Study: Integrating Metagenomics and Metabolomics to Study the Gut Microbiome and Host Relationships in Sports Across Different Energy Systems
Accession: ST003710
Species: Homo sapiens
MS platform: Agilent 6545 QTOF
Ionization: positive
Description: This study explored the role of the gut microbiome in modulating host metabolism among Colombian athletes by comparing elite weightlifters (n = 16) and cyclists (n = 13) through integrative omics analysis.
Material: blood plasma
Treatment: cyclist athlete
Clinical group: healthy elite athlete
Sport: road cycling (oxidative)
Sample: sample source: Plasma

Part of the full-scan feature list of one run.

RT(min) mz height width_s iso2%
12.18 468.311 1.2e3 6 -
12.19 299.162 7.9e3 5 -
12.19 271.206 6.9e3 5 -
12.19 163.076 6.1e3 11 -
12.19 105.033 4.8e3 11 -
12.19 365.137 2.6e3 6 -
12.19 253.195 2.5e3 5 -
12.19 199.073 1.7e3 6 -
12.21 421.234 4.7e3 5 -
12.21 224.129 4.0e3 89 -
12.22 560.311 4.5e3 5 -
12.22 77.039 3.2e3 7 -
12.22 621.275 2.9e3 6 -
12.22 660.307 2.2e3 6 -
12.22 564.325 2.1e3 6 -
12.22 679.233 2.0e3 4 -
12.22 524.404 1.8e3 7 -
12.24 632.263 2.2e3 8 -
12.24 416.373 2.1e3 7 -
12.24 394.328 1.8e3 4 -
12.24 372.349 1.3e3 9 -
12.26 594.353 3.7e3 5 -
12.26 548.311 2.7e3 5 -
12.26 609.274 2.0e3 4 -
12.26 648.305 1.7e3 6 -
12.26 599.246 1.7e3 7 -
12.26 605.275 1.6e3 5 -
12.27 539.248 1.9e3 5 -
12.27 534.292 1.8e3 6 -
12.27 140.068 1.3e3 20 -
12.29 452.374 5.3e3 4 -
12.29 414.358 3.5e3 5 -
12.29 55.935 1.7e3 9 -
12.31 358.368 3.1e3 4 -
12.31 458.347 2.7e3 4 -
12.32 309.327 7.5e3 5 -
12.32 99.948 2.2e3 10 -
12.32 385.380 2.0e3 7 -
12.32 219.175 1.9e3 6 -
12.32 158.154 1.6e3 14 -
12.34 468.308 2.4e3 6 -
12.36 440.411 8.0e3 4 -
12.36 369.385 6.6e3 5 -
12.36 398.363 2.8e3 7 -
12.36 323.165 2.3e3 6 -
12.37 101.060 7.8e3 5 -
12.37 111.044 6.7e3 5 -
12.37 281.173 6.4e3 5 -
12.37 83.049 2.4e3 5 -
12.37 129.055 2.1e3 4 -
12.37 465.173 1.7e3 19 -
12.39 464.314 4.3e3 5 -
12.39 544.388 2.7e3 9 -
12.39 55.055 1.6e3 8 -
12.41 360.362 3.5e3 6 -
12.41 522.877 3.0e3 5 -
12.41 119.049 1.4e3 8 -
12.41 796.584 1.3e3 14 -
12.42 530.358 5.1e3 5 -
12.42 548.312 5.1e3 4 -
12.42 632.263 2.6e3 6 -
12.42 780.589 2.1e3 7 -
12.42 612.283 1.9e3 3 -
12.44 500.361 5.8e3 6 -
12.44 492.348 3.5e3 7 -
12.44 609.273 2.8e3 5 -
12.44 599.244 2.4e3 4 -
12.44 552.327 2.1e3 4 -
12.44 491.848 1.8e3 5 -
12.44 809.648 1.6e3 34 -
12.44 648.305 1.6e3 4 -
12.46 223.064 7.8e3 4 -
12.46 570.353 5.2e3 4 -
12.46 259.112 3.1e3 4 -
12.47 506.361 8.7e3 5 -
12.47 270.316 8.7e3 10 -
12.47 478.348 4.4e3 6 -
12.47 469.835 3.1e3 8 -
12.47 271.264 2.7e3 48 -
12.47 255.211 1.5e3 4 -
12.49 447.823 3.9e3 6 -
12.49 273.221 2.2e3 4 -
12.49 386.365 1.8e3 4 -
12.49 447.347 1.4e3 10 -
12.51 456.336 3.5e3 6 -
12.51 894.636 1.7e3 6 -
12.52 850.610 3.8e3 6 -
12.52 161.096 3.4e3 4 -
12.52 273.185 3.0e3 5 -
12.52 548.335 2.6e3 7 -
12.54 135.044 6.1e3 15 -
12.54 324.363 3.9e3 8 -
12.54 425.810 3.5e3 5 -
12.54 149.058 2.5e3 5 -
12.54 434.320 2.2e3 6 -
12.54 371.164 1.5e3 19 -
12.54 59.930 1.5e3 9 -
12.54 585.375 1.5e3 19 -
12.54 564.361 1.3e3 5 -
12.55 225.043 8.4e3 4 -
